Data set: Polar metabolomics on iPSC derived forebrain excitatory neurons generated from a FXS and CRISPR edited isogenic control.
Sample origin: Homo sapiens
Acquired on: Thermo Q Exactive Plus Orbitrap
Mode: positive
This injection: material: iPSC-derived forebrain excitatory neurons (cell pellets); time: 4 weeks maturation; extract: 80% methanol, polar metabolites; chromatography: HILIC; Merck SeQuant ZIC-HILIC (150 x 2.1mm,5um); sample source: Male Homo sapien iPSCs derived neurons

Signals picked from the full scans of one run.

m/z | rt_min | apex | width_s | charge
240.180 | 6.02 | 1.5e5 | 53 | -
223.074 | 6.02 | 1.1e5 | 16 | -
161.096 | 6.02 | 9.9e4 | 52 | -
155.081 | 6.02 | 9.8e4 | 48 | -
255.101 | 6.02 | 7.9e4 | 12 | -
160.076 | 6.02 | 7.8e4 | 16 | -
284.206 | 6.02 | 7.2e4 | 35 | -
178.097 | 6.02 | 6.3e4 | 10 | -
108.056 | 6.02 | 6.2e4 | 7 | -
167.118 | 6.02 | 6.0e4 | 39 | -
181.108 | 6.02 | 5.8e4 | 46 | -
165.139 | 6.02 | 5.5e4 | 42 | -
218.103 | 6.02 | 4.2e4 | 19 | -
227.079 | 6.05 | 2.3e5 | 7 | -
494.157 | 6.05 | 1.5e5 | 10 | -
119.086 | 6.05 | 9.7e4 | 46 | -
147.055 | 6.05 | 7.1e4 | 45 | -
186.076 | 6.05 | 7.1e4 | 19 | -
249.061 | 6.07 | 2.9e5 | 14 | -
109.076 | 6.07 | 2.1e5 | 84 | -
220.133 | 6.07 | 1.2e5 | 51 | -
193.095 | 6.07 | 8.7e4 | 13 | -
155.054 | 6.07 | 8.5e4 | 12 | -
203.081 | 6.07 | 7.1e4 | 42 | -
353.207 | 6.07 | 5.5e4 | 38 | -
221.092 | 6.07 | 5.1e4 | 10 | -
99.067 | 6.07 | 4.7e4 | 35 | -
215.081 | 6.07 | 4.6e4 | 35 | -
460.149 | 6.07 | 4.6e4 | 10 | -
128.954 | 6.10 | 2.6e5 | 9 | -
157.076 | 6.10 | 2.3e5 | 22 | -
173.071 | 6.10 | 1.5e5 | 30 | -
183.092 | 6.10 | 1.5e5 | 32 | -
139.087 | 6.10 | 1.1e5 | 48 | -
97.040 | 6.10 | 7.9e4 | 48 | -
462.076 | 6.10 | 7.2e4 | 16 | -
178.119 | 6.10 | 5.5e4 | 13 | -
159.076 | 6.10 | 5.2e4 | 39 | -
428.149 | 6.10 | 5.1e4 | 7 | -
171.092 | 6.10 | 4.1e4 | 28 | -
228.196 | 6.10 | 3.9e4 | 25 | -
328.160 | 6.10 | 3.6e4 | 12 | -
440.094 | 6.12 | 1.9e5 | 20 | -
145.076 | 6.12 | 9.8e4 | 36 | -
237.196 | 6.12 | 9.1e4 | 52 | -
207.101 | 6.12 | 7.9e4 | 32 | -
72.045 | 6.12 | 6.5e4 | 45 | -
75.056 | 6.12 | 4.8e4 | 33 | -
169.142 | 6.12 | 4.2e4 | 7 | -
99.075 | 6.12 | 3.7e4 | 20 | -
193.122 | 6.12 | 3.5e4 | 15 | -
117.103 | 6.14 | 2.0e5 | 28 | -
188.092 | 6.14 | 1.6e5 | 16 | -
125.082 | 6.14 | 1.5e5 | 43 | -
175.087 | 6.14 | 1.1e5 | 35 | -
84.056 | 6.14 | 4.9e4 | 25 | -
300.195 | 6.14 | 4.5e4 | 9 | -
423.183 | 6.14 | 4.3e4 | 9 | -
104.037 | 6.14 | 4.0e4 | 17 | -
174.055 | 6.14 | 3.4e4 | 23 | -
124.041 | 6.17 | 6.2e4 | 16 | -
185.071 | 6.17 | 5.5e4 | 33 | -
120.056 | 6.17 | 4.2e4 | 35 | -
289.053 | 6.17 | 4.2e4 | 10 | -
251.069 | 6.17 | 3.5e4 | 16 | -
117.066 | 6.19 | 7.2e4 | 51 | -
121.040 | 6.19 | 7.1e4 | 23 | -
420.117 | 6.19 | 4.3e4 | 10 | -
82.066 | 6.19 | 4.0e4 | 10 | -
178.086 | 6.19 | 3.5e4 | 19 | -
176.092 | 6.22 | 8.9e4 | 33 | -
266.074 | 6.22 | 7.9e4 | 12 | -
183.149 | 6.22 | 4.9e4 | 15 | -
131.061 | 6.22 | 4.8e4 | 33 | -
168.102 | 6.22 | 3.9e4 | 13 | -
105.070 | 6.22 | 3.6e4 | 16 | -
212.033 | 6.24 | 9.3e4 | 28 | -
167.093 | 6.24 | 7.7e4 | 45 | -
124.076 | 6.24 | 6.5e4 | 42 | -
177.077 | 6.24 | 4.4e4 | 20 | -
108.064 | 6.24 | 4.4e4 | 30 | -
112.051 | 6.27 | 2.1e5 | 19 | -
204.066 | 6.27 | 1.1e5 | 25 | -
179.093 | 6.27 | 1.0e5 | 51 | -
261.121 | 6.27 | 7.6e4 | 45 | -
89.071 | 6.27 | 7.1e4 | 48 | -
166.975 | 6.27 | 5.8e4 | 20 | -
112.112 | 6.27 | 4.5e4 | 20 | -
165.113 | 6.27 | 4.4e4 | 25 | -
274.910 | 6.27 | 3.2e4 | 6 | -
166.065 | 6.27 | 3.1e4 | 15 | -
244.118 | 6.27 | 3.0e4 | 13 | -
146.980 | 6.29 | 2.0e5 | 65 | -
240.142 | 6.29 | 5.8e4 | 42 | -
140.071 | 6.29 | 4.1e4 | 19 | -
244.092 | 6.29 | 3.9e4 | 9 | -
168.946 | 6.29 | 3.7e4 | 12 | -
111.056 | 6.31 | 4.4e5 | 41 | -
144.982 | 6.31 | 4.2e5 | 45 | -
118.082 | 6.31 | 1.2e5 | 16 | -
121.076 | 6.31 | 1.1e5 | 55 | -
100.051 | 6.31 | 6.9e4 | 32 | -
137.984 | 6.31 | 6.0e4 | 19 | -
137.059 | 6.31 | 5.8e4 | 38 | -
250.093 | 6.31 | 4.8e4 | 35 | -
254.175 | 6.31 | 4.4e4 | 13 | -
136.950 | 6.31 | 4.4e4 | 12 | -
252.025 | 6.31 | 4.2e4 | 13 | -
141.077 | 6.31 | 4.2e4 | 17 | -
71.061 | 6.31 | 4.2e4 | 23 | -
98.080 | 6.31 | 4.1e4 | 17 | -
192.113 | 6.31 | 4.1e4 | 12 | -
132.089 | 6.31 | 4.1e4 | 15 | -
162.929 | 6.31 | 3.9e4 | 15 | -
162.103 | 6.31 | 3.7e4 | 26 | -
144.138 | 6.31 | 3.1e4 | 20 | -
169.076 | 6.34 | 2.9e5 | 35 | -
137.082 | 6.34 | 1.5e5 | 58 | -
168.149 | 6.34 | 1.4e5 | 45 | -
222.112 | 6.34 | 1.2e5 | 26 | -
150.077 | 6.34 | 1.1e5 | 49 | -
202.922 | 6.34 | 1.1e5 | 13 | -
158.986 | 6.34 | 8.6e4 | 43 | -
228.086 | 6.34 | 8.6e4 | 28 | -
144.927 | 6.34 | 8.0e4 | 20 | -
234.918 | 6.34 | 5.5e4 | 13 | -
153.077 | 6.34 | 5.2e4 | 25 | -
393.297 | 6.34 | 4.3e4 | 12 | -
105.066 | 6.34 | 4.1e4 | 20 | -
126.074 | 6.34 | 4.1e4 | 16 | -
180.044 | 6.34 | 3.4e4 | 15 | -
183.160 | 6.34 | 2.6e4 | 12 | -
113.071 | 6.36 | 4.0e5 | 39 | -
162.112 | 6.36 | 3.5e5 | 19 | -
87.092 | 6.36 | 2.1e5 | 71 | -
231.097 | 6.36 | 1.2e5 | 13 | -
89.108 | 6.36 | 1.1e5 | 39 | -
122.081 | 6.36 | 1.1e5 | 42 | -
232.040 | 6.36 | 1.1e5 | 45 | -
133.076 | 6.36 | 9.4e4 | 46 | -
234.185 | 6.36 | 9.2e4 | 45 | -
164.082 | 6.36 | 8.8e4 | 39 | -
150.103 | 6.36 | 8.1e4 | 49 | -
88.113 | 6.36 | 7.4e4 | 51 | -
199.086 | 6.36 | 7.3e4 | 38 | -
137.071 | 6.36 | 7.3e4 | 45 | -
126.055 | 6.36 | 6.9e4 | 49 | -
186.944 | 6.36 | 6.8e4 | 13 | -
130.098 | 6.36 | 6.7e4 | 16 | -
170.092 | 6.36 | 5.9e4 | 43 | -
100.040 | 6.36 | 5.6e4 | 39 | -
120.972 | 6.36 | 5.5e4 | 19 | -
416.373 | 6.36 | 5.1e4 | 29 | -
161.071 | 6.36 | 5.0e4 | 30 | -
161.092 | 6.36 | 4.7e4 | 20 | -
178.072 | 6.36 | 4.3e4 | 16 | -
82.014 | 6.36 | 4.3e4 | 23 | -
172.170 | 6.36 | 4.1e4 | 17 | -
149.096 | 6.36 | 3.6e4 | 7 | -
140.107 | 6.36 | 3.5e4 | 26 | -
232.154 | 6.36 | 3.4e4 | 13 | -
87.056 | 6.39 | 1.3e5 | 46 | -
282.120 | 6.39 | 1.3e5 | 17 | 1
125.038 | 6.39 | 9.2e4 | 36 | -
405.199 | 6.39 | 8.6e4 | 29 | -
141.051 | 6.39 | 8.5e4 | 36 | -
119.049 | 6.39 | 3.8e4 | 26 | -
156.138 | 6.39 | 3.4e4 | 12 | -
89.080 | 6.41 | 1.4e5 | 58 | -
187.108 | 6.41 | 9.9e4 | 26 | -
210.134 | 6.41 | 7.9e4 | 42 | -
223.154 | 6.41 | 5.9e4 | 42 | -
122.007 | 6.41 | 5.7e4 | 16 | -
169.142 | 6.41 | 3.6e4 | 17 | -
277.199 | 6.44 | 1.9e5 | 53 | -
166.107 | 6.44 | 1.8e5 | 15 | -
152.057 | 6.44 | 1.8e5 | 15 | -
220.040 | 6.44 | 1.7e5 | 20 | -
101.071 | 6.44 | 1.6e5 | 72 | -
151.098 | 6.44 | 1.0e5 | 23 | -
208.133 | 6.44 | 8.8e4 | 49 | -
171.138 | 6.44 | 4.6e4 | 13 | -
335.157 | 6.44 | 4.5e4 | 13 | -
142.134 | 6.44 | 4.4e4 | 19 | -
236.149 | 6.44 | 4.3e4 | 12 | -
190.134 | 6.44 | 3.8e4 | 7 | -
101.116 | 6.44 | 3.2e4 | 23 | -
147.076 | 6.46 | 1.8e5 | 15 | -
221.074 | 6.46 | 9.3e4 | 14 | -
428.275 | 6.46 | 6.8e4 | 20 | -
156.981 | 6.46 | 4.5e4 | 25 | -
262.091 | 6.46 | 4.4e4 | 10 | -
174.039 | 6.48 | 1.4e5 | 14 | -
134.081 | 6.48 | 1.3e5 | 22 | -
237.052 | 6.48 | 8.5e4 | 20 | -
175.144 | 6.48 | 7.4e4 | 43 | -
160.097 | 6.48 | 6.7e4 | 49 | -
150.066 | 6.48 | 5.7e4 | 45 | -
259.190 | 6.48 | 5.5e4 | 45 | -
245.160 | 6.48 | 4.9e4 | 16 | -
388.342 | 6.48 | 4.6e4 | 23 | -
107.049 | 6.48 | 4.6e4 | 26 | -
109.101 | 6.48 | 4.5e4 | 38 | -
187.144 | 6.48 | 3.3e4 | 28 | -
122.071 | 6.51 | 2.9e5 | 30 | -
118.080 | 6.51 | 1.6e5 | 12 | -
335.086 | 6.51 | 6.5e4 | 13 | -
178.108 | 6.51 | 6.3e4 | 22 | -
212.128 | 6.51 | 5.8e4 | 38 | -
326.280 | 6.51 | 4.4e4 | 7 | -
227.103 | 6.51 | 4.3e4 | 16 | -
183.113 | 6.51 | 4.3e4 | 33 | -
184.181 | 6.51 | 3.6e4 | 13 | -
144.982 | 6.53 | 4.1e5 | 19 | -
118.081 | 6.53 | 3.5e5 | 13 | -
148.097 | 6.53 | 2.1e5 | 52 | -
195.088 | 6.53 | 1.0e5 | 26 | -
128.082 | 6.53 | 9.9e4 | 51 | -
198.124 | 6.53 | 8.9e4 | 23 | -
203.223 | 6.53 | 6.6e4 | 49 | -
244.079 | 6.53 | 5.8e4 | 33 | -
212.081 | 6.53 | 5.1e4 | 17 | -
213.066 | 6.53 | 4.7e4 | 29 | -
175.119 | 6.53 | 4.4e4 | 16 | -
245.149 | 6.53 | 4.2e4 | 19 | -
171.145 | 6.53 | 3.8e4 | 13 | -
226.122 | 6.53 | 3.5e4 | 12 | -
115.123 | 6.56 | 4.1e5 | 45 | -
121.032 | 6.56 | 4.0e5 | 14 | -
212.105 | 6.56 | 1.5e5 | 16 | -
146.081 | 6.56 | 1.3e5 | 56 | -
279.159 | 6.56 | 1.2e5 | 59 | -
72.079 | 6.56 | 1.2e5 | 6 | -
189.123 | 6.56 | 1.2e5 | 55 | -
383.217 | 6.56 | 1.0e5 | 25 | -
105.074 | 6.56 | 7.8e4 | 48 | -
112.100 | 6.56 | 7.1e4 | 10 | -
341.103 | 6.56 | 6.7e4 | 9 | -
212.109 | 6.56 | 6.5e4 | 13 | -
735.571 | 6.56 | 6.2e4 | 13 | -
762.598 | 6.56 | 5.9e4 | 9 | -
149.071 | 6.56 | 5.1e4 | 33 | -
260.112 | 6.56 | 4.6e4 | 9 | -
356.218 | 6.58 | 2.1e5 | 14 | 1
238.086 | 6.58 | 1.9e5 | 14 | -
222.108 | 6.58 | 1.4e5 | 14 | -
336.120 | 6.58 | 1.4e5 | 14 | -
320.143 | 6.58 | 1.3e5 | 16 | -
72.076 | 6.58 | 1.2e5 | 9 | -
500.296 | 6.58 | 1.1e5 | 14 | -
212.087 | 6.58 | 1.1e5 | 16 | -
261.144 | 6.58 | 1.1e5 | 14 | -
313.176 | 6.58 | 9.8e4 | 35 | -
217.118 | 6.58 | 8.9e4 | 10 | -
228.123 | 6.58 | 7.9e4 | 17 | -
271.129 | 6.58 | 7.9e4 | 14 | -
72.086 | 6.58 | 6.9e4 | 13 | -
185.128 | 6.58 | 6.7e4 | 29 | -
256.059 | 6.58 | 6.5e4 | 13 | -
351.143 | 6.58 | 5.9e4 | 13 | -
138.091 | 6.58 | 5.8e4 | 36 | -
280.121 | 6.58 | 5.7e4 | 12 | -
190.144 | 6.58 | 4.8e4 | 14 | -
196.064 | 6.58 | 4.8e4 | 9 | -
141.077 | 6.58 | 4.0e4 | 10 | -
70.066 | 6.60 | 4.2e5 | 10 | -
314.138 | 6.60 | 2.6e5 | 12 | -
298.161 | 6.60 | 1.7e5 | 14 | 1
291.085 | 6.60 | 1.6e5 | 12 | -
374.213 | 6.60 | 1.5e5 | 10 | -
313.067 | 6.60 | 1.3e5 | 12 | -
301.111 | 6.60 | 1.3e5 | 12 | -
278.123 | 6.60 | 1.1e5 | 9 | -
418.177 | 6.60 | 1.0e5 | 12 | -
373.137 | 6.60 | 8.1e4 | 16 | -
434.154 | 6.60 | 6.0e4 | 10 | -
158.081 | 6.60 | 5.7e4 | 43 | -
194.113 | 6.60 | 4.6e4 | 14 | -
166.123 | 6.60 | 4.1e4 | 26 | -
154.053 | 6.63 | 1.7e5 | 16 | -
212.103 | 6.63 | 1.4e5 | 42 | -
396.195 | 6.63 | 8.1e4 | 9 | -
488.394 | 6.63 | 6.7e4 | 9 | -
315.062 | 6.63 | 6.4e4 | 9 | -
119.084 | 6.65 | 3.4e5 | 16 | -
222.116 | 6.65 | 2.8e5 | 17 | -
118.093 | 6.65 | 1.2e5 | 7 | -
202.043 | 6.65 | 1.1e5 | 17 | -
106.053 | 6.65 | 7.2e4 | 36 | -
188.092 | 6.68 | 3.9e5 | 13 | -
306.081 | 6.68 | 1.5e5 | 13 | -
201.160 | 6.68 | 1.1e5 | 17 | -
118.066 | 6.68 | 1.0e5 | 12 | -
72.101 | 6.68 | 7.8e4 | 13 | -
342.118 | 6.68 | 7.2e4 | 10 | -
179.154 | 6.68 | 6.7e4 | 17 | -
163.087 | 6.68 | 5.4e4 | 17 | -
182.190 | 6.68 | 5.3e4 | 23 | -
299.095 | 6.68 | 5.0e4 | 6 | -
308.134 | 6.70 | 1.7e5 | 17 | -
734.569 | 6.70 | 1.3e5 | 17 | -
194.102 | 6.70 | 1.3e5 | 16 | -
155.154 | 6.70 | 1.2e5 | 29 | -
172.133 | 6.70 | 9.6e4 | 28 | -
372.198 | 6.70 | 7.6e4 | 6 | -
139.988 | 6.70 | 6.8e4 | 46 | -
196.080 | 6.70 | 6.5e4 | 14 | -
156.102 | 6.70 | 6.3e4 | 20 | -
116.029 | 6.72 | 2.3e5 | 14 | -
170.096 | 6.72 | 1.2e5 | 13 | -
182.092 | 6.72 | 1.2e5 | 30 | -
312.123 | 6.72 | 1.0e5 | 7 | -
319.129 | 6.72 | 3.6e4 | 7 | -
327.158 | 6.80 | 3.3e5 | 27 | -
269.080 | 6.82 | 3.0e5 | 16 | -
253.116 | 6.82 | 1.3e5 | 11 | -
231.134 | 6.82 | 1.0e5 | 7 | -
142.086 | 6.84 | 2.1e5 | 55 | -
98.060 | 6.87 | 3.7e5 | 19 | -
297.079 | 6.87 | 3.3e5 | 19 | -
406.126 | 6.87 | 2.4e5 | 14 | -
220.093 | 6.87 | 2.0e5 | 10 | -
412.130 | 6.87 | 1.5e5 | 19 | -
294.130 | 6.87 | 1.2e5 | 14 | -
309.035 | 6.89 | 3.3e5 | 11 | -
240.588 | 6.89 | 2.6e5 | 16 | -
79.042 | 6.89 | 2.6e5 | 30 | -
96.081 | 6.89 | 1.5e5 | 26 | -
70.060 | 6.89 | 1.3e5 | 16 | -
115.466 | 6.89 | 1.2e5 | 19 | -
287.053 | 6.89 | 1.1e5 | 17 | -
288.192 | 6.89 | 8.4e4 | 27 | -
445.164 | 6.92 | 4.5e5 | 27 | -
371.122 | 6.92 | 2.5e5 | 17 | -
499.207 | 6.92 | 1.8e5 | 11 | -
194.048 | 6.92 | 1.3e5 | 20 | -
155.557 | 6.92 | 8.8e4 | 13 | -
80.050 | 6.94 | 2.8e5 | 35 | -
116.088 | 6.94 | 2.5e5 | 24 | -
365.105 | 6.94 | 1.8e5 | 22 | -
483.229 | 6.94 | 1.7e5 | 7 | -
158.100 | 6.94 | 1.1e5 | 22 | -
116.055 | 6.96 | 3.7e5 | 16 | -
116.093 | 6.96 | 2.6e5 | 16 | -
116.050 | 6.96 | 2.0e5 | 17 | -
123.044 | 6.99 | 4.1e5 | 16 | -
119.049 | 6.99 | 3.0e5 | 17 | -
328.161 | 6.99 | 8.8e4 | 12 | -
284.135 | 6.99 | 8.6e4 | 17 | -
226.045 | 7.01 | 2.6e5 | 17 | -
257.147 | 7.01 | 1.9e5 | 32 | -
451.183 | 7.01 | 1.1e5 | 12 | -
337.179 | 7.01 | 7.3e4 | 9 | -
159.149 | 7.01 | 7.2e4 | 20 | -
130.086 | 7.04 | 4.0e5 | 45 | -
473.165 | 7.04 | 1.2e5 | 7 | -
222.116 | 7.04 | 1.1e5 | 17 | -
154.086 | 7.04 | 1.1e5 | 17 | -
200.027 | 7.04 | 9.9e4 | 10 | -
119.084 | 7.04 | 7.0e4 | 36 | -
143.082 | 7.06 | 2.7e5 | 22 | -
262.077 | 7.06 | 2.7e5 | 19 | -
147.044 | 7.06 | 2.5e5 | 13 | -
252.048 | 7.06 | 1.6e5 | 37 | -
146.154 | 7.06 | 6.8e4 | 13 | -
98.097 | 7.06 | 5.3e4 | 67 | -
206.025 | 7.08 | 1.0e5 | 29 | -
179.154 | 7.08 | 7.5e4 | 29 | -
184.060 | 7.08 | 6.9e4 | 12 | -
219.111 | 7.08 | 4.1e4 | 9 | -
201.087 | 7.11 | 3.4e5 | 16 | -
147.076 | 7.11 | 2.4e5 | 16 | -
130.050 | 7.11 | 2.3e5 | 22 | -
84.081 | 7.11 | 1.8e5 | 166 | -
255.101 | 7.11 | 1.8e5 | 16 | -
256.069 | 7.11 | 1.5e5 | 12 | -
277.083 | 7.11 | 1.0e5 | 10 | -
235.036 | 7.11 | 7.9e4 | 6 | -
167.093 | 7.11 | 5.1e4 | 41 | -
138.091 | 7.11 | 4.1e4 | 62 | -
84.045 | 7.13 | 1.2e5 | 16 | -
207.107 | 7.13 | 9.2e4 | 26 | -
89.071 | 7.13 | 8.7e4 | 14 | -
82.014 | 7.13 | 6.1e4 | 23 | -
142.948 | 7.13 | 6.0e4 | 33 | -
156.981 | 7.13 | 4.9e4 | 29 | -
166.975 | 7.13 | 4.9e4 | 12 | -
198.123 | 7.13 | 3.9e4 | 33 | -
147.113 | 7.16 | 4.4e5 | 20 | -
118.082 | 7.16 | 1.4e5 | 13 | -
229.154 | 7.16 | 1.4e5 | 16 | -
333.169 | 7.16 | 1.3e5 | 13 | -
127.123 | 7.16 | 1.3e5 | 38 | -
232.040 | 7.16 | 1.2e5 | 16 | -
126.092 | 7.16 | 8.2e4 | 17 | -
121.076 | 7.16 | 7.8e4 | 30 | -
212.084 | 7.16 | 7.3e4 | 17 | -
155.081 | 7.16 | 6.5e4 | 35 | -
123.092 | 7.16 | 6.2e4 | 25 | -
175.098 | 7.16 | 4.2e4 | 39 | -
